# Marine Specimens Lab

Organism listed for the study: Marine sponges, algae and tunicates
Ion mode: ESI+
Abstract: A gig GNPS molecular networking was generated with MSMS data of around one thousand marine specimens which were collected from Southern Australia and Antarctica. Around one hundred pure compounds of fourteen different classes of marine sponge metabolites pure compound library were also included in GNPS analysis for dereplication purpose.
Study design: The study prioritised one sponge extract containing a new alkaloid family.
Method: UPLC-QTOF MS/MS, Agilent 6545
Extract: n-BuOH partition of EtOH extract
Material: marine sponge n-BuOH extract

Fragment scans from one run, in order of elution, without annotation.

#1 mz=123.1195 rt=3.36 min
76.9933  100
79.0092  62
52.9970  35
77.9952  29
55.0133  20
51.9898  14
67.0129  14
93.0265  14
81.0238  12
50.9830  9
107.0000  7
64.9954  4

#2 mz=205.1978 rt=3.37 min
55.0130  100
81.0231  57
79.0083  55
67.0110  47
91.0049  37
107.0370  23
76.9920  22
93.0198  18
69.0278  12
95.0396  11
105.0185  9
80.0115  9
117.0043  8
64.9956  7

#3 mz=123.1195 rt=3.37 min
76.9948  100
50.9816  60
52.9986  48
55.9702  12
64.9922  11
79.0074  10
55.0143  8
67.0829  6

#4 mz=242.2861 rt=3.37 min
57.0297  100
153.9936  17
58.0331  14
214.0394  8
69.0264  6
143.0303  5
105.0195  4
229.0403  4
153.0089  3
100.0611  3
55.0122  2
227.1047  2
155.9226  2

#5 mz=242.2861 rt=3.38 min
57.0290  100
71.0432  21
129.0159  10
91.0054  10
150.9841  9
126.9999  9
67.0113  8
167.0247  8
56.0092  6
141.0201  6
81.0136  5
183.0589  5
110.0111  4
93.0229  4

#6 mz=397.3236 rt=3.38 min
123.0050  100
105.9806  69
149.0806  54
109.0529  49
135.0042  45
95.0386  42
77.9883  33
105.0201  31
123.0655  30
93.0240  28
81.0258  24
107.0363  24
69.0286  18
121.0494  16

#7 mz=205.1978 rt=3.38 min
81.0239  100
55.0145  67
76.9940  63
93.0230  50
79.0089  46
69.0275  38
57.0287  29
139.9954  21
107.0355  18
91.0089  14
67.0103  14
92.0121  13
52.9997  12
82.0251  12

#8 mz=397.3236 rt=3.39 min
123.0045  100
105.9791  98
149.0802  58
109.0526  45
81.0248  32
95.0385  30
135.0044  28
123.0646  25
107.0352  22
77.9896  21
69.0269  18
136.0061  16
150.0813  14
135.0659  12

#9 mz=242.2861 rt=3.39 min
57.0291  100
54.9774  18
55.0152  14
79.0085  11
83.9974  10
88.0312  10
167.0287  9
127.0009  8
131.0192  8
130.0150  7
140.0068  6
58.0336  6
64.9957  6
71.0430  6

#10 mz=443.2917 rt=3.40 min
105.0178  100
70.0212  94
398.2154  94
67.0096  93
195.0544  91
150.0334  61
212.0669  58
145.0430  57
131.0320  54
193.0703  54
81.0241  52
135.9689  47
184.0593  46
52.9974  46

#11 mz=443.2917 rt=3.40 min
61.9825  100
109.0522  81
123.0641  71
123.0265  68
222.0116  62
95.9962  60
170.0559  57
324.1476  52
59.0174  52
399.2197  51
97.0537  51
93.0230  46
326.1989  44
218.0459  42

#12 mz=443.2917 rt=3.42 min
97.9722  100
398.2128  98
177.0439  86
171.0918  81
98.0473  72
105.0232  66
159.0599  66
149.0851  63
288.0622  54
70.0182  54
72.0008  53
83.9980  51
368.1791  50
121.0503  49

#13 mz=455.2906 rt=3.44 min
81.0260  100
69.0292  88
177.9902  76
180.0973  68
427.2122  65
97.0153  58
70.0248  57
438.3233  54
253.1074  52
135.0686  52
209.0350  50
143.0362  49
98.9377  48
429.2631  42

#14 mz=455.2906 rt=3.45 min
93.0217  100
72.0376  77
95.0355  70
81.0221  70
105.0209  69
157.0482  66
220.1537  58
326.0801  55
218.1337  55
253.1106  53
234.0159  52
211.0445  51
164.0840  51
208.0343  50

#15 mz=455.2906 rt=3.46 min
145.0471  100
81.0243  91
67.0122  77
427.2088  75
149.0769  68
209.0582  60
159.0591  59
206.0614  57
130.0265  56
134.0410  54
112.0585  52
72.0346  51
57.0303  50
109.0527  47

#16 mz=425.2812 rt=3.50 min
178.0308  100
95.0358  97
133.0458  81
149.0779  67
105.0237  65
93.0213  64
109.0458  51
83.0396  47
123.0290  44
107.0370  42
130.9718  42
123.0638  41
147.0027  41
81.0237  36

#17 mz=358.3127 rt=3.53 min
284.1825  100
214.1030  76
241.1262  46
215.1098  26
171.0493  20
285.1867  17
177.0956  14
258.1634  14
199.0817  13
216.1131  11
170.0403  11
258.1292  10
242.1360  10
269.1535  9

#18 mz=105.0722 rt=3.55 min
50.9837  100
76.9946  18
49.9758  12
51.9869  6
64.9956  5
73.9705  4
62.9816  4
79.0064  4
52.9977  3

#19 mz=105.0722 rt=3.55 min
50.9834  100
76.9940  21
51.9862  12
49.9774  8
64.9956  8
79.0056  4
59.9548  4
91.0030  2
78.0011  2
91.8780  2

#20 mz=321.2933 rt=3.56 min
72.0373  100
55.0145  35
93.0233  24
95.0386  23
81.0244  21
73.0396  17
121.0508  14
107.0347  13
123.0680  13
109.0519  12
69.0262  10
149.0792  10
67.0116  9
79.0124  8

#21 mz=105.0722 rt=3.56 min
50.9839  100
76.9950  17
49.9760  15
52.9980  8
91.0054  5
51.9903  5
64.9929  4
74.8781  4
78.0004  4
73.9706  3
74.9788  3

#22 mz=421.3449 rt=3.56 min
98.0485  100
172.0798  29
72.0374  22
149.0785  11
81.0245  9
99.0536  7
95.0371  6
109.0517  5
135.0631  5
121.0501  5
67.0132  4
173.0825  4
143.0631  3
69.0291  3

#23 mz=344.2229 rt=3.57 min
98.0482  100
105.0228  80
55.0151  52
107.0369  47
143.0305  38
326.1748  33
72.0338  31
119.0351  26
69.0286  26
109.0554  25
80.0094  23
85.9584  22
139.0796  21
235.0063  20

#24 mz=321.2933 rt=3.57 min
72.0361  100
55.0148  79
93.0241  72
95.0378  51
81.0238  50
109.0523  46
121.0517  26
135.0658  26
149.0796  26
107.0368  25
69.0265  22
98.0121  22
150.0808  18
57.0292  17

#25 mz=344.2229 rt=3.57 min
124.0587  100
55.0133  80
107.0356  61
220.0676  56
124.9950  45
98.0508  44
149.0786  43
123.0644  42
161.9845  40
93.9287  31
288.0988  29
121.0402  27
150.0341  23
69.0273  20

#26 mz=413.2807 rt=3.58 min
70.0210  100
153.0136  72
166.0308  64
233.1604  62
195.0686  53
157.0455  49
137.9987  46
135.0313  42
69.0294  41
160.0610  41
168.0436  40
200.0806  40
385.2077  39
128.0087  37

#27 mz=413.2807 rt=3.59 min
69.0243  100
138.0008  65
166.0313  60
326.2308  32
105.0204  31
136.0213  27
256.0522  24
107.0330  22
122.9925  21
55.0125  21
98.0471  21
147.0742  21
89.0135  17
237.0716  15

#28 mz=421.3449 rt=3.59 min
98.0486  100
172.0783  42
72.0363  21
149.0782  14
81.0237  11
99.0523  11
93.0233  10
69.0259  10
173.0855  8
71.0424  8
95.0404  7
107.0385  7
67.0106  7
160.0424  6

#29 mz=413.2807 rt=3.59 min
138.0011  100
166.0259  59
84.9787  56
109.0476  55
135.0710  48
81.0218  45
83.0394  37
68.0043  37
213.0343  21
69.0289  19
95.0337  19
273.0306  15
222.0465  11
138.0614  8

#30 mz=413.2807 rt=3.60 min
413.2765  100
179.1235  15
138.0540  10
166.0861  5
61.0102  4
136.1194  4
204.1366  3
268.2003  2

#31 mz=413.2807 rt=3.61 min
138.0516  100
135.1143  93
166.0835  84
209.1616  54
69.0339  44
107.0835  27
149.0953  25
140.0541  23
385.2288  18
95.0846  16
158.1114  13
167.0853  9

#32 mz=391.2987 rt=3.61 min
70.0668  100
142.0883  29
144.1041  19
149.1331  8
81.0727  5
72.0819  4
98.0975  4
71.0687  4
109.1031  3
145.1070  3
143.0894  2
107.0864  2

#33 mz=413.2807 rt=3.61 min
413.2782  100
166.0814  39
138.0505  38
106.0722  17
196.1671  12
145.1006  11
147.1116  5
410.9537  3

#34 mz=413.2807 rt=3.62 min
413.2782  100
138.0500  55
249.1543  31
143.0820  28
133.1001  20
161.1303  16
166.0832  12
173.0983  12
91.0515  6
267.1118  4
197.1890  1

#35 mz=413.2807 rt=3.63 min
117.0159  100
107.0353  72
150.0716  54
55.0125  50
212.1273  40
77.9211  39
153.0475  37
95.0366  36
217.1939  35
166.0308  27
167.0306  23
159.0650  7

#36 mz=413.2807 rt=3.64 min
166.0285  100
137.9975  84
222.0538  43
105.0237  41
209.0862  24
345.1914  18
107.9927  15
128.0905  9

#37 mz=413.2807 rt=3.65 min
413.2766  100
138.0544  19
229.1700  15
166.0757  12
164.0708  8

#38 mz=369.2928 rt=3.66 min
72.0385  100
55.0156  18
149.0819  16
105.0239  14
93.0246  11
81.0245  10
73.0401  7
67.0118  6
69.0269  5
107.0394  4
121.0527  4
135.0643  4
106.0244  3
109.0547  3

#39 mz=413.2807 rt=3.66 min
253.1107  100
213.0965  72
135.0636  60
175.0593  59
106.0269  58
149.0709  53
163.9756  51
55.0120  47
105.0248  47
205.9740  46
121.0257  45
189.1124  39
345.1870  39
167.0319  38

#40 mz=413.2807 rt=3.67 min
95.0332  100
69.0255  86
149.0392  78
105.0190  76
79.0085  61
210.0768  57
258.0874  52
178.0023  48
149.0782  48
97.0497  43
97.0360  42
129.0214  36
81.0243  36
238.1206  35

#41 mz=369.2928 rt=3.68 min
72.0377  100
55.0147  33
149.0809  21
105.0214  19
73.0413  17
121.0516  13
107.0381  13
135.0662  12
167.1019  12
69.0276  11
95.0376  10
67.0126  10
93.0217  9
150.0835  8

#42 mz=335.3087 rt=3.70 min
72.0375  100
55.0139  30
95.0389  14
149.0807  12
93.0233  11
81.0236  11
73.0395  9
123.0667  5
88.0679  5
135.0669  4
79.0103  3
67.0113  3
163.0969  3
69.0266  3

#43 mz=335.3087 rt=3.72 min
72.0353  100
95.0371  41
55.0131  40
81.0235  37
109.0508  28
121.0514  24
93.0223  21
107.0344  17
149.0786  17
69.0259  13
73.0391  12
135.0626  11
71.0404  11
98.0519  11

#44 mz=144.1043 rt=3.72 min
57.0168  100
55.0143  91
70.0196  69
52.9973  66
56.0082  55
76.9939  44
128.0067  38
115.0022  37
91.0065  31
130.9993  29
59.0296  22
55.9714  21
74.9457  19
105.0192  14

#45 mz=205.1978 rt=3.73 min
76.9935  100
55.0129  92
91.0061  84
93.0215  79
81.0248  75
79.0085  68
105.0222  49
67.0108  48
64.9952  23
121.0485  22
68.0157  22
107.0317  22
120.0407  21
80.0138  18

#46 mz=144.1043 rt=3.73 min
57.0154  100
55.0140  46
76.9926  38
70.0193  35
56.0089  23
129.0188  8
52.9980  7

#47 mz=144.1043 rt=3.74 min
57.0147  100
55.0125  85
52.9994  35
56.0090  33
72.0350  28
61.9782  26
70.0229  18
116.0081  12
55.9701  9
58.0220  8
115.0082  7
128.0109  3
103.0925  3

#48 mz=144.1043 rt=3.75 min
55.0143  100
56.0088  93
57.0150  51
52.9994  15
55.9757  15
57.0037  11
128.0034  7
58.0168  5
114.9981  3

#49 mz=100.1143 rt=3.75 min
57.0168  100
56.0066  95
66.9984  49
59.0247  15
50.9853  13
70.0204  8
84.0373  8
56.0347  3

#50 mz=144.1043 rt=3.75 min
55.0133  100
57.0156  72
76.9986  64
70.0212  51
56.0096  46
55.9733  33
58.0238  28
69.9859  24
72.0379  18
115.0065  9
52.9997  8
56.9164  3

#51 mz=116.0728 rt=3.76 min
56.0072  100
57.0159  84
58.0234  82
52.9973  32
76.9957  30
50.9824  29
55.0121  17
70.0237  7

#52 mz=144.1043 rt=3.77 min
55.0152  100
52.9986  48
56.0108  26
58.0230  19
56.0204  16
76.9958  10
115.0011  6
70.0212  3

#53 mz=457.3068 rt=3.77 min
413.2284  100
414.2307  30
93.0228  13
105.0202  10
131.0316  9
69.0265  9
81.0276  8
116.0445  8
67.0096  8
84.0361  8
415.2345  8
71.0022  7
345.1933  7
123.0655  7

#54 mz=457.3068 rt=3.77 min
413.2780  100
414.2784  34
414.2976  20
55.0551  18
84.0775  10
109.0971  10
153.1470  10
457.3059  9
253.1954  8
210.1112  8
144.0953  8
357.2672  7
413.0234  7
128.0694  7

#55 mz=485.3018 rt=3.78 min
441.3055  100
442.3093  35
192.0978  21
178.0806  11
161.1315  8
220.0944  8
410.2623  8
81.0682  8
211.1456  7
238.1032  7
221.0827  7
147.1042  7
294.0965  7
221.1091  7

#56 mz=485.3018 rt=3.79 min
441.3083  100
442.3090  40
221.0932  23
72.0807  19
443.3149  18
178.0835  17
220.0901  15
109.0647  13
148.0723  11
220.2042  11
368.2167  10
81.0330  10
235.1393  9
99.1084  9

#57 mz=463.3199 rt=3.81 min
170.0638  100
171.0662  15
96.0331  11
95.0373  10
142.0338  10
124.0244  8
149.0793  7
401.2669  5
107.0335  5
123.0656  5
81.0226  5
69.0264  5
105.0209  4
205.1420  4

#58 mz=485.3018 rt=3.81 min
441.2681  100
442.2604  48
220.1505  38
72.0350  36
105.0188  30
221.0308  29
81.0266  28
178.0258  24
147.0697  23
117.0196  23
192.0460  23
109.0560  22
191.0607  22
115.0363  22

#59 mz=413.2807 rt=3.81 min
69.0272  100
171.0230  62
150.0244  58
149.0785  57
81.0259  53
108.0329  51
57.0305  48
314.1537  43
198.0327  40
138.0063  39
95.0381  37
139.0266  36
153.0403  35
122.9936  33

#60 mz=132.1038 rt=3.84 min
58.0235  100
76.9933  21
59.0260  19
52.9964  7
79.0126  7
55.0122  6
56.0065  6
115.0016  6
65.9998  5
91.0070  5
103.0016  5
64.9944  4
50.9815  4

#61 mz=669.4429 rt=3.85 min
610.4569  100
669.4451  44
611.4629  36
634.4536  22
72.0789  16
109.1047  15
635.4544  13
285.2139  9
102.0522  9
87.0420  9
123.1144  8
171.1145  7
652.4124  7
291.2400  7

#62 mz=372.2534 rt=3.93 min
69.0260  100
121.0510  53
81.0245  51
95.0359  50
135.0654  41
109.0516  39
55.0131  37
146.0532  36
185.0299  34
71.0059  31
219.0622  30
123.0654  29
83.0393  29
98.0480  28

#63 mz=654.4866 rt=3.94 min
138.0039  100
405.2262  49
406.2302  15
149.0794  13
387.2269  12
387.2116  11
72.0362  11
139.0073  9
359.2238  8
205.1381  7
388.2255  7
608.4535  6
341.2031  6
107.0364  6

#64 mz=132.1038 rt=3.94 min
58.0242  100
76.9935  17
91.0083  11
58.9947  7
59.0310  7
79.0089  5
50.9838  5
51.9865  4
55.0126  4
64.9977  4
60.0367  3
67.0100  2
92.0059  2

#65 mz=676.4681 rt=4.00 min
676.4683  100
365.2564  8
102.0597  3
472.2845  3
147.1186  3
161.1308  3
430.2726  3
159.0721  2
175.1483  2
229.1134  2
109.0977  2
477.2569  2
281.1959  2
94.0635  2

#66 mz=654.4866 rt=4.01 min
138.0531  100
405.2699  59
406.2733  26
205.1919  16
123.1146  11
387.2584  10
234.2201  9
149.1306  9
72.0792  9
201.0849  7
402.2750  7
386.2798  6
408.2857  6
432.2812  6

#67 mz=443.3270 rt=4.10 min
443.3231  100
196.1295  34
81.0647  26
165.1265  23
240.1684  11
105.0677  8
168.1018  8
184.1091  8
197.0576  6
121.1079  4
169.1032  2

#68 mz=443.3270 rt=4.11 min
107.0835  100
97.1002  64
83.0880  57
196.1301  53
123.1135  46
92.0443  37
304.2086  37
159.1126  33
399.2387  25
125.0939  25
195.1474  24
303.0878  22
157.1304  19
197.1276  4

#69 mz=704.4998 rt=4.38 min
704.4991  100
467.2826  1
313.1269  1
535.3188  1
193.1368  1
472.2698  1
339.2352  1

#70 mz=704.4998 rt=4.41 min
704.4985  100
184.0761  2
319.1999  1
56.0493  1
209.1295  1
500.2979  1
655.4008  1
175.1463  1
501.3061  1
288.2202  1
205.0629  1
684.7415  1
702.9377  1
365.2512  1

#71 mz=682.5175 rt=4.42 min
166.0853  100
433.3062  44
434.3061  19
138.0548  11
194.0784  11
415.2938  11
167.0886  8
416.2975  8
81.0669  8
682.5100  8
205.1944  7
359.2735  6
149.1322  6
234.2232  5

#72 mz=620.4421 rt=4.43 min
373.2454  100
124.0374  64
374.2485  40
399.2246  18
375.2464  9
620.4492  7
212.0977  7
536.3902  7
400.2376  6
149.1323  6
315.2366  4
224.2234  4
110.1010  4
327.2318  4

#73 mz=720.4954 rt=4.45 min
720.4912  100
140.0668  2
206.1251  1
232.1994  1
692.4720  1
203.1815  1
198.0835  1
499.2714  1
99.0585  1
385.2389  1
457.3507  1
207.1472  1
471.2728  1
153.1255  1

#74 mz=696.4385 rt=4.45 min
182.0800  100
648.4711  50
449.2981  24
649.4695  24
418.2670  17
431.2887  16
624.4696  13
205.1912  13
183.0799  13
401.2794  11
149.1334  9
213.1241  8
363.2646  6
419.2845  5

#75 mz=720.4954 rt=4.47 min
720.4910  100
207.1489  7
675.5062  7
149.1353  6
193.1367  4
319.2706  4
299.1578  4
456.3582  4
214.1602  3
662.4368  3
170.1143  3
428.3201  3
205.1240  3
163.0320  3

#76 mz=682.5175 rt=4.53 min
166.0850  100
433.3042  72
434.3062  21
415.2969  10
73.0298  9
402.2731  8
234.2212  7
123.1141  6
116.0664  6
436.3197  6
222.2207  6
435.3188  5
648.4081  5
403.3351  5

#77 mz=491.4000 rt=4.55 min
491.3979  100
109.0978  6
123.1169  5
275.2040  4
296.3306  4
182.0825  4
62.9824  4
248.2002  3
270.3162  3
271.1754  3
474.3628  3
213.1193  2
338.2328  2
90.9727  2

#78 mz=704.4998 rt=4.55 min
704.5004  100
676.4716  2
500.3101  1
658.5784  1
184.0717  1
500.3394  1
409.2394  1
248.2028  1
201.1675  1
95.0462  1
123.1146  1
135.1159  1
203.1776  1
621.3918  1

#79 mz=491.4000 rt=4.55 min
491.3933  100
181.0928  7
57.0694  7
55.0524  6
123.1184  4
287.2344  4
149.1340  3
489.6749  3
418.3376  1

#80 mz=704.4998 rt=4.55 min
704.4973  100
501.3144  2
366.2549  1
676.4555  1
147.0761  1
455.3096  1
302.1214  1
458.2830  1
574.3928  1
263.0584  1
109.0994  1
527.6956  1

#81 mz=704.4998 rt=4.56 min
704.4989  100
676.4636  1
164.1411  1
618.4540  1
459.2937  1
91.0503  1
677.4866  1
161.0704  1
252.1640  1
494.3264  1
677.4572  1
500.3015  1

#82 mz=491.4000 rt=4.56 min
491.3938  100
329.1940  13
271.1819  9
57.0678  9
295.1640  6
370.2632  6
156.0818  4
271.2416  4
270.3141  4
343.2290  2

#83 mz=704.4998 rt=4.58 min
704.4980  100
677.4606  2
266.0838  1
676.4635  1
463.8759  1
117.0867  1
329.2623  1
365.2656  1
118.0839  1
77.0359  1
193.1322  1
658.5740  1
500.3120  1

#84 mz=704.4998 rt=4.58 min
704.5023  100
223.2172  2
365.2596  1
658.5770  1
438.3562  1
391.0699  1
677.4855  1
184.0779  1
312.1992  1
500.3263  1
414.3124  1
700.9871  1
702.3245  1
501.3081  1

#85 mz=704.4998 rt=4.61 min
704.4990  100
59.0477  2
500.3085  2
185.1206  2
502.3150  1
163.1037  1
287.2310  1
501.3187  1
689.4716  1
353.2704  1
677.4844  1
417.3078  1
455.2747  1
700.9771  1

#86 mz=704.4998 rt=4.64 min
704.4973  100
458.2957  6
500.2973  6
614.6273  3
205.1978  3
195.0729  3
135.1151  3
369.2469  2
177.1215  2
459.2989  2
296.1177  2
98.1022  2
213.1242  2
503.1613  2

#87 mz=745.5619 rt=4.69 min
745.5593  100
256.1399  2
254.1566  2
265.1552  2
268.2120  2
244.2022  2
386.2691  2
296.1234  2
441.2611  2
477.2126  2
499.3337  2
278.1364  1
456.3100  1
135.1222  1

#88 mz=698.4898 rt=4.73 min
698.4887  100
451.2894  6
499.7007  1
373.2979  1
302.1548  1
450.2442  1
361.2647  1
494.3011  1
447.2398  1

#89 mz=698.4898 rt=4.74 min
698.4872  100
451.2863  5
173.0986  3
380.2785  1
405.2533  1
451.3358  1
454.3307  1
166.0850  1
655.4540  1
652.4388  1
229.1335  1
449.3008  1
679.2454  1
452.3076  1

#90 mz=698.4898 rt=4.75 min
698.4850  100
451.2839  11
433.3003  6
95.0847  6
251.2124  5
183.9978  5
166.0878  4
405.2599  4
203.1820  4
419.2632  4
654.4790  4
283.1689  3
72.0784  3
157.0711  3

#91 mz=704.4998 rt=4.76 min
704.4969  100
500.3134  4
454.2943  2
369.2542  2
88.0745  2
501.3216  2
455.3023  2
307.1547  2
123.1297  2
161.0753  1
235.1920  1
437.2748  1
370.2776  1
300.2303  1
